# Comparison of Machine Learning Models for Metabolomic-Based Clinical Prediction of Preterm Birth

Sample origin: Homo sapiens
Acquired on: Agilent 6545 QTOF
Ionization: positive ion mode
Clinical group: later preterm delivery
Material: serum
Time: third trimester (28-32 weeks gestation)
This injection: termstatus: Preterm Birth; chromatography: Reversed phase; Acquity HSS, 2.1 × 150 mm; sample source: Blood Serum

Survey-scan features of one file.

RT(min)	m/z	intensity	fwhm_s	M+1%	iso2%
8.63	491.298	4.4e2	18	-	-
8.63	237.145	6.2e2	3	-	-
8.63	355.148	4.3e2	3	-	-
8.64	272.294	5.8e2	4	-	-
8.64	473.145	4.3e2	8	-	-
8.64	252.122	1.3e3	4	-	-
8.65	350.986	2.8e3	4	-	-
8.65	317.135	9.3e2	4	-	-
8.65	329.004	8.1e2	6	-	-
8.65	98.984	7.6e2	5	-	-
8.65	261.145	7.0e2	5	-	-
8.65	469.286	5.7e2	16	-	-
8.65	332.315	4.5e2	3	-	-
8.65	92.006	4.3e2	13	-	-
8.66	251.163	1.6e3	4	-	-
8.66	165.572	5.2e2	3	-	-
8.66	135.080	5.0e2	4	-	-
8.66	273.145	2.9e3	3	15	-
8.66	352.983	8.1e2	4	-	-
8.66	212.200	5.3e2	4	-	-
8.67	325.197	9.1e2	4	-	-
8.67	417.223	5.3e2	6	-	-
8.67	289.177	1.4e3	3	-	-
8.67	239.124	9.5e2	4	-	-
8.67	327.006	8.2e2	6	-	-
8.67	571.354	7.2e2	10	-	-
8.68	373.254	1.5e3	5	-	-
8.68	339.213	5.2e2	4	-	-
8.68	407.202	4.5e2	5	-	-
8.69	345.202	1.5e3	5	-	-
8.69	164.077	1.7e3	3	-	-
8.69	373.152	7.9e2	4	-	-
8.69	327.156	6.8e2	5	-	-
8.69	241.074	5.7e2	3	-	-
8.69	549.843	4.5e2	12	-	-
8.70	184.591	2.4e3	4	20	-
8.70	334.258	1.5e3	4	23	-
8.70	396.158	4.7e2	3	-	-
8.70	390.142	4.7e2	3	-	-
8.70	257.174	2.4e3	4	-	-
